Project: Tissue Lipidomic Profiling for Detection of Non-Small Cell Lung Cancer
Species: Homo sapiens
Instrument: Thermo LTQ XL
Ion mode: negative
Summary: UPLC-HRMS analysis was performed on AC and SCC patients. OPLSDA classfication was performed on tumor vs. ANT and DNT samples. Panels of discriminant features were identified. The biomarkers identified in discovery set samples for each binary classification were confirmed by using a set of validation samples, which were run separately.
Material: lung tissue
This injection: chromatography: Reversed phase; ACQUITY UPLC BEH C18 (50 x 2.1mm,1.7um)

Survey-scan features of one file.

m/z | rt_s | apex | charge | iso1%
202.1079 | 37 | 7.6e5 | - | -
299.9193 | 37 | 7.3e5 | - | -
369.1561 | 37 | 7.1e5 | - | -
236.0149 | 37 | 7.1e5 | - | -
186.0378 | 37 | 6.7e5 | - | -
187.0968 | 37 | 6.2e5 | - | -
238.9315 | 37 | 6.1e5 | - | -
257.0754 | 37 | 5.7e5 | - | -
284.0186 | 37 | 5.1e5 | - | -
489.1360 | 37 | 4.8e5 | - | -
244.0438 | 37 | 4.6e5 | - | -
212.0204 | 37 | 4.5e5 | - | -
238.0251 | 37 | 4.1e5 | - | -
419.1848 | 37 | 4.0e5 | - | -
214.0328 | 37 | 4.0e5 | - | -
226.8158 | 37 | 3.9e5 | - | -
214.9700 | 37 | 3.9e5 | - | -
417.1691 | 37 | 3.8e5 | - | -
343.2130 | 37 | 3.6e5 | - | -
313.1199 | 37 | 3.5e5 | - | -
315.0248 | 37 | 3.2e5 | - | -
288.9226 | 37 | 3.1e5 | - | -
381.1926 | 37 | 3.0e5 | - | -
285.9422 | 37 | 3.0e5 | - | -
189.0041 | 37 | 2.7e5 | - | -
329.1151 | 37 | 2.7e5 | - | -
214.0173 | 37 | 2.2e5 | - | -
241.9603 | 38 | 1.3e6 | - | -
102.9554 | 38 | 1.2e6 | - | -
216.0485 | 38 | 1.0e6 | - | -
343.0779 | 38 | 9.0e5 | - | -
226.0023 | 38 | 8.8e5 | - | -
172.9404 | 38 | 8.4e5 | - | -
421.1453 | 38 | 7.0e5 | - | -
193.0863 | 38 | 5.9e5 | - | -
119.0337 | 38 | 5.0e5 | - | -
282.9580 | 38 | 4.6e5 | - | -
362.2110 | 38 | 4.5e5 | - | -
251.9949 | 38 | 4.4e5 | - | -
136.0271 | 38 | 4.4e5 | - | -
220.8708 | 38 | 4.1e5 | - | -
363.1821 | 38 | 4.1e5 | - | -
227.9444 | 38 | 4.0e5 | - | -
230.8996 | 38 | 3.8e5 | - | -
393.2286 | 38 | 3.8e5 | - | -
301.9162 | 38 | 3.7e5 | - | -
288.8589 | 38 | 3.7e5 | - | -
316.9481 | 38 | 3.7e5 | - | -
113.0231 | 38 | 3.6e5 | - | -
215.0532 | 38 | 3.5e5 | - | -
218.9964 | 38 | 3.4e5 | - | -
244.8767 | 38 | 3.2e5 | - | -
247.0448 | 38 | 3.0e5 | - | -
234.8686 | 38 | 2.8e5 | - | -
366.2235 | 38 | 2.5e5 | - | -
225.1129 | 38 | 2.5e5 | - | -
366.9198 | 38 | 2.5e5 | - | -
196.0101 | 38 | 2.4e5 | - | -
285.9036 | 38 | 2.3e5 | - | -
159.1017 | 38 | 2.2e5 | - | -
221.0662 | 38 | 2.2e5 | - | -
322.8933 | 38 | 2.1e5 | - | -
163.1119 | 39 | 1.3e6 | - | -
353.2338 | 39 | 1.3e6 | 1 | 31
369.2285 | 39 | 1.2e6 | 1 | 25
191.9942 | 39 | 1.1e6 | - | -
203.0201 | 39 | 9.1e5 | - | -
240.9730 | 39 | 7.9e5 | - | -
346.2156 | 39 | 7.7e5 | - | -
364.2264 | 39 | 7.7e5 | - | -
431.2206 | 39 | 6.4e5 | - | -
211.9704 | 39 | 5.8e5 | - | -
104.9525 | 39 | 5.7e5 | - | -
387.1947 | 39 | 5.5e5 | - | -
292.9871 | 39 | 5.4e5 | - | -
449.1743 | 39 | 5.3e5 | - | -
495.1854 | 39 | 5.3e5 | - | -
228.9025 | 39 | 5.3e5 | - | -
267.9874 | 39 | 4.7e5 | - | -
223.0971 | 39 | 4.0e5 | - | -
306.9195 | 39 | 4.0e5 | - | -
279.0271 | 39 | 3.7e5 | - | -
176.0432 | 39 | 3.4e5 | - | -
239.0922 | 39 | 3.4e5 | - | -
481.2059 | 39 | 3.0e5 | - | -
298.9322 | 39 | 2.9e5 | - | -
201.1127 | 39 | 2.9e5 | - | -
331.1920 | 39 | 2.9e5 | - | -
162.0552 | 39 | 2.8e5 | - | -
234.8478 | 39 | 2.7e5 | - | -
184.0010 | 39 | 2.7e5 | - | -
216.0308 | 39 | 2.7e5 | - | -
363.1945 | 39 | 2.6e5 | - | -
356.8909 | 39 | 2.5e5 | - | -
184.0972 | 39 | 2.5e5 | - | -
253.9991 | 39 | 2.4e5 | - | -
147.0441 | 39 | 2.4e5 | - | -
233.0599 | 39 | 2.3e5 | - | -
422.0603 | 39 | 2.3e5 | - | -
465.1754 | 39 | 2.3e5 | - | -
692.1242 | 39 | 2.2e5 | - | -
172.9849 | 40 | 1.2e6 | - | -
145.0972 | 40 | 1.2e6 | - | -
367.2130 | 40 | 1.1e6 | 1 | 19
348.2314 | 40 | 1.1e6 | 1 | 21
290.0372 | 40 | 9.6e5 | - | -
395.2443 | 40 | 9.3e5 | - | -
347.1996 | 40 | 9.3e5 | - | -
323.1867 | 40 | 9.1e5 | - | -
365.1977 | 40 | 7.4e5 | - | -
154.9272 | 40 | 7.2e5 | - | -
350.2472 | 40 | 7.1e5 | - | -
208.9826 | 40 | 6.9e5 | - | -
213.0488 | 40 | 5.7e5 | - | -
144.0444 | 40 | 5.5e5 | - | -
242.1761 | 40 | 5.4e5 | - | -
243.9575 | 40 | 5.3e5 | - | -
172.0220 | 40 | 4.8e5 | - | -
379.2495 | 40 | 4.6e5 | - | -
450.9268 | 40 | 4.4e5 | - | -
285.1183 | 40 | 4.4e5 | - | -
209.1178 | 40 | 4.3e5 | - | -
237.9733 | 40 | 4.1e5 | - | -
254.9056 | 40 | 4.0e5 | - | -
260.9985 | 40 | 3.7e5 | - | -
266.0760 | 40 | 3.6e5 | - | -
385.1777 | 40 | 3.6e5 | - | -
187.1332 | 40 | 3.5e5 | - | -
239.1287 | 40 | 3.5e5 | - | -
341.1972 | 40 | 3.2e5 | - | -
379.2106 | 40 | 3.0e5 | - | -
112.9884 | 40 | 3.0e5 | - | -
479.1905 | 40 | 2.9e5 | - | -
497.2006 | 40 | 2.5e5 | - | -
523.2683 | 40 | 2.4e5 | - | -
224.9569 | 40 | 2.0e5 | - | -
116.0704 | 42 | 1.1e6 | - | -
345.1841 | 42 | 9.2e5 | - | -
168.0422 | 42 | 7.8e5 | - | -
297.1529 | 42 | 7.3e5 | - | -
401.1230 | 42 | 6.5e5 | - | -
231.0628 | 42 | 6.4e5 | - | -
251.9891 | 42 | 6.4e5 | - | -
271.1036 | 42 | 5.7e5 | - | -
197.9698 | 42 | 5.2e5 | - | -
117.0544 | 42 | 4.6e5 | - | -
221.9993 | 42 | 4.6e5 | - | -
326.2057 | 42 | 4.3e5 | - | -
359.2232 | 42 | 4.2e5 | - | -
267.1240 | 42 | 4.2e5 | - | -
252.0254 | 42 | 3.9e5 | - | -
323.1068 | 42 | 3.8e5 | - | -
101.0230 | 42 | 3.8e5 | - | -
315.1968 | 42 | 3.7e5 | - | -
137.0232 | 42 | 3.6e5 | - | -
377.2338 | 42 | 3.5e5 | - | -
243.9662 | 42 | 3.2e5 | - | -
180.0587 | 42 | 3.0e5 | - | -
154.0111 | 42 | 2.9e5 | - | -
222.0492 | 42 | 2.7e5 | - | -
355.2495 | 42 | 2.7e5 | - | -
381.2652 | 42 | 2.7e5 | - | -
186.0449 | 44 | 1.4e6 | - | -
313.2388 | 44 | 1.2e6 | 1 | 19
596.2632 | 44 | 1.1e6 | - | -
337.2389 | 44 | 1.1e6 | - | -
239.1650 | 44 | 7.7e5 | - | -
644.0125 | 44 | 7.6e5 | 1 | 62
518.2465 | 44 | 7.5e5 | - | -
222.1132 | 44 | 7.2e5 | - | -
128.9583 | 44 | 7.2e5 | - | -
277.0737 | 44 | 6.7e5 | - | -
241.0917 | 44 | 6.7e5 | - | -
262.0906 | 44 | 5.8e5 | - | -
505.2578 | 44 | 5.4e5 | - | -
339.2543 | 44 | 5.1e5 | - | -
333.1358 | 44 | 5.1e5 | - | -
239.0161 | 44 | 5.1e5 | - | -
207.0504 | 44 | 4.9e5 | - | -
279.1968 | 44 | 4.9e5 | - | -
361.2389 | 44 | 4.7e5 | - | -
207.9988 | 44 | 4.6e5 | - | -
164.9562 | 44 | 4.5e5 | - | -
612.9579 | 44 | 3.9e5 | - | -
447.0632 | 44 | 3.5e5 | - | -
137.0345 | 44 | 3.3e5 | - | -
371.1995 | 44 | 3.0e5 | - | -
138.0185 | 44 | 3.0e5 | - | -
327.0103 | 44 | 2.6e5 | - | -
475.3068 | 44 | 2.3e5 | - | -
307.1515 | 44 | 2.1e5 | - | -
346.0562 | 44 | 2.0e5 | - | -
315.2541 | 46 | 6.8e5 | - | -
215.1649 | 46 | 5.1e5 | - | -
114.0547 | 46 | 3.7e5 | - | -
289.0332 | 46 | 3.5e5 | - | -
247.1702 | 46 | 3.2e5 | - | -
285.2074 | 46 | 2.9e5 | - | -
256.1917 | 46 | 2.8e5 | - | -
227.2013 | 46 | 2.4e5 | - | -
320.0625 | 46 | 2.2e5 | - | -
363.2163 | 46 | 1.8e5 | - | -
317.2124 | 48 | 9.1e5 | 1 | 23
301.2174 | 48 | 6.3e5 | - | -
687.2775 | 48 | 5.6e5 | - | -
363.2545 | 48 | 3.9e5 | - | -
633.1285 | 48 | 2.6e5 | - | -
283.1916 | 48 | 2.4e5 | - | -
289.1156 | 48 | 2.3e5 | - | -
397.2267 | 49 | 1.1e6 | 1 | 22
132.8666 | 49 | 1.1e6 | - | -
241.1807 | 49 | 1.0e6 | - | -
441.2532 | 49 | 8.8e5 | - | -
271.2279 | 49 | 8.5e5 | - | -
355.2051 | 49 | 8.4e5 | 1 | 18
425.0811 | 49 | 7.5e5 | 1 | 36
520.2684 | 49 | 6.4e5 | 1 | 27
460.3285 | 49 | 5.0e5 | - | -
387.2156 | 49 | 4.9e5 | - | -
386.2375 | 49 | 4.6e5 | - | -
228.0639 | 49 | 4.2e5 | - | -
264.8371 | 49 | 3.6e5 | - | -
142.0498 | 49 | 1.7e5 | - | -
202.0522 | 49 | 1.6e5 | - | -
239.0283 | 49 | 1.4e5 | - | -
249.1495 | 50 | 6.9e5 | - | -
575.2612 | 50 | 5.9e5 | - | -
277.1448 | 50 | 1.7e5 | - | -
144.0655 | 50 | 1.6e5 | - | -
451.3068 | 50 | 1.6e5 | - | -
433.2966 | 50 | 1.4e5 | - | -
321.2438 | 52 | 1.2e6 | 1 | 19
267.1966 | 52 | 9.8e5 | - | -
538.3153 | 52 | 9.7e5 | 1 | 29
250.1448 | 52 | 7.9e5 | - | -
486.3439 | 52 | 7.3e5 | - | -
134.8637 | 52 | 6.4e5 | - | -
611.1453 | 52 | 4.8e5 | - | -
632.3581 | 52 | 4.6e5 | - | -
286.1848 | 52 | 4.3e5 | - | -
279.2329 | 52 | 4.3e5 | - | -
578.3030 | 52 | 4.0e5 | - | -
630.3885 | 52 | 3.9e5 | 1 | 45
303.2332 | 52 | 3.9e5 | - | -
574.3206 | 52 | 3.2e5 | - | -
591.2348 | 52 | 2.2e5 | - | -
592.2662 | 52 | 2.1e5 | - | -
265.0193 | 52 | 2.0e5 | - | -
442.3182 | 52 | 1.8e5 | - | -
568.2669 | 53 | 1.0e6 | 1 | 44
621.3063 | 53 | 6.8e5 | 1 | 29
580.9516 | 53 | 5.8e5 | - | -
594.3970 | 53 | 5.2e5 | - | -
584.2399 | 53 | 4.9e5 | - | -
458.4219 | 53 | 4.0e5 | - | -
558.2372 | 53 | 3.6e5 | - | -
626.9575 | 53 | 3.3e5 | - | -
477.3223 | 53 | 3.3e5 | - | -
450.2629 | 53 | 3.1e5 | - | -
496.3054 | 53 | 3.0e5 | - | -
546.2845 | 53 | 2.7e5 | - | -
433.2364 | 53 | 2.7e5 | - | -
506.3339 | 53 | 2.5e5 | - | -
495.2732 | 53 | 2.5e5 | - | -
656.3190 | 53 | 2.4e5 | - | -
582.3418 | 53 | 2.3e5 | - | -
488.2872 | 53 | 2.1e5 | - | -
272.0907 | 53 | 1.8e5 | - | -
115.0195 | 53 | 1.4e5 | - | -
533.2895 | 55 | 1.1e6 | 1 | 26
486.2956 | 55 | 9.0e5 | - | -
515.1352 | 55 | 5.8e5 | - | -
517.1320 | 55 | 5.8e5 | - | -
405.1363 | 55 | 5.7e5 | - | -
554.3043 | 55 | 4.3e5 | - | -
632.3189 | 55 | 2.8e5 | - | -
435.1035 | 55 | 2.5e5 | - | -
156.9983 | 55 | 2.5e5 | - | -
468.3329 | 55 | 2.4e5 | - | -
170.8324 | 55 | 2.3e5 | - | -
525.3258 | 55 | 2.3e5 | - | -
503.1622 | 55 | 1.9e5 | - | -
118.0398 | 55 | 1.9e5 | - | -
460.2419 | 55 | 1.5e5 | - | -
405.2650 | 55 | 1.4e5 | - | -
785.4101 | 57 | 1.2e6 | 1 | 47
461.2679 | 57 | 1.2e6 | 1 | 21
496.2683 | 57 | 9.3e5 | 1 | 33
439.1163 | 57 | 9.2e5 | - | -
544.2674 | 57 | 8.1e5 | 1 | 30
323.2595 | 57 | 6.5e5 | - | -
477.2468 | 57 | 6.4e5 | - | -
437.1195 | 57 | 5.5e5 | - | -
647.3210 | 57 | 5.5e5 | - | -
441.1133 | 57 | 4.1e5 | - | -
284.2233 | 57 | 3.7e5 | - | -
711.3373 | 57 | 3.6e5 | - | -
560.2388 | 57 | 3.4e5 | - | -
408.2791 | 57 | 3.3e5 | - | -
801.4047 | 57 | 3.2e5 | - | -
437.1009 | 57 | 3.0e5 | - | -
778.9432 | 57 | 2.8e5 | - | -
130.0398 | 57 | 2.8e5 | - | -
367.1629 | 57 | 2.1e5 | - | -
681.2676 | 57 | 2.0e5 | - | -
194.0464 | 57 | 1.4e5 | - | -
559.3046 | 59 | 1.2e6 | 1 | 33
707.3949 | 59 | 8.5e5 | - | -
498.3551 | 59 | 5.9e5 | - | -
395.2440 | 59 | 5.1e5 | - | -
665.2930 | 59 | 5.0e5 | - | -
243.1964 | 59 | 4.3e5 | - | -
669.3261 | 59 | 4.2e5 | - | -
467.1537 | 59 | 3.8e5 | - | -
365.1659 | 59 | 3.4e5 | - | -
709.3916 | 59 | 3.0e5 | 1 | 67
203.0041 | 59 | 2.4e5 | - | -
287.2231 | 59 | 2.3e5 | - | -
378.2417 | 59 | 2.3e5 | - | -
182.0743 | 59 | 2.2e5 | - | -
526.3145 | 59 | 2.0e5 | - | -
181.0511 | 59 | 1.9e5 | - | -
168.8353 | 59 | 1.9e5 | - | -
255.2329 | 61 | 1.4e6 | - | -
269.2123 | 61 | 9.6e5 | 1 | 25
577.2765 | 61 | 8.6e5 | 1 | 43
623.3208 | 61 | 4.1e5 | - | -
581.3103 | 61 | 3.5e5 | - | -
593.2503 | 61 | 3.1e5 | - | -
551.2603 | 61 | 2.5e5 | - | -
278.0679 | 61 | 2.3e5 | - | -
503.2623 | 61 | 2.1e5 | - | -
480.3416 | 61 | 1.9e5 | - | -
136.0505 | 61 | 1.7e5 | - | -
523.3644 | 61 | 1.7e5 | - | -
438.3321 | 61 | 1.5e5 | - | -
184.0509 | 61 | 1.2e5 | - | -
616.3204 | 62 | 1.3e6 | 1 | 34
365.2698 | 62 | 1.2e6 | 1 | 24
140.0107 | 62 | 1.2e6 | - | -
695.3418 | 62 | 1.0e6 | 1 | 29
470.3488 | 62 | 9.7e5 | 1 | 26
444.3335 | 62 | 8.0e5 | - | -
694.3358 | 62 | 7.6e5 | - | -
283.1103 | 62 | 7.3e5 | - | -
333.2205 | 62 | 6.5e5 | - | -
607.3267 | 62 | 5.0e5 | - | -
593.3100 | 62 | 4.8e5 | - | -
502.2952 | 62 | 3.7e5 | - | -
195.0404 | 62 | 3.6e5 | - | -
370.2964 | 62 | 3.1e5 | - | -
369.1971 | 62 | 2.6e5 | - | -
109.0394 | 62 | 2.2e5 | - | -
351.2544 | 62 | 2.0e5 | - | -
437.3499 | 62 | 1.7e5 | - | -
621.0976 | 62 | 1.6e5 | - | -
409.2964 | 62 | 1.4e5 | - | -
468.3450 | 62 | 1.2e5 | - | -
281.2485 | 63 | 1.3e6 | 1 | 28
158.9775 | 63 | 1.0e6 | 1 | 17
144.1018 | 63 | 4.6e5 | - | -
384.2781 | 63 | 3.9e5 | - | -
898.5886 | 63 | 2.8e5 | - | -
494.3599 | 63 | 2.7e5 | - | -
635.3577 | 63 | 2.6e5 | - | -
881.4322 | 63 | 2.0e5 | - | -
664.3251 | 63 | 1.5e5 | - | -
603.4273 | 63 | 1.2e5 | - | -
535.3046 | 64 | 1.1e6 | - | -
608.3573 | 64 | 1.0e6 | 1 | 30
348.3021 | 64 | 5.3e5 | - | -
462.2955 | 64 | 5.1e5 | - | -
299.2593 | 64 | 5.0e5 | - | -
1004.6222 | 64 | 4.8e5 | - | -
460.2836 | 64 | 4.7e5 | - | -
586.3096 | 64 | 4.4e5 | - | -
409.2365 | 64 | 4.3e5 | - | -
469.2843 | 64 | 4.0e5 | - | -
121.0394 | 64 | 3.5e5 | - | -
423.2525 | 64 | 3.4e5 | - | -
624.3529 | 64 | 2.9e5 | - | -
426.2618 | 64 | 2.6e5 | - | -
354.3016 | 64 | 2.2e5 | - | -
327.2545 | 64 | 2.1e5 | - | -
118.0033 | 64 | 2.0e5 | - | -
169.0510 | 64 | 2.0e5 | - | -
755.3976 | 64 | 1.5e5 | - | -
638.3705 | 65 | 1.2e6 | 1 | 30
592.3030 | 65 | 7.9e5 | - | -
1035.6651 | 65 | 7.7e5 | - | -
532.2992 | 65 | 7.0e5 | - | -
679.3836 | 65 | 6.5e5 | 1 | 63
435.2520 | 65 | 6.0e5 | - | -
653.4072 | 65 | 5.9e5 | - | -
624.2933 | 65 | 5.8e5 | - | -
585.3062 | 65 | 5.3e5 | - | -
488.3108 | 65 | 3.8e5 | - | -
163.0603 | 65 | 3.1e5 | - | -
654.3118 | 65 | 2.8e5 | - | -
634.3347 | 65 | 2.6e5 | - | -
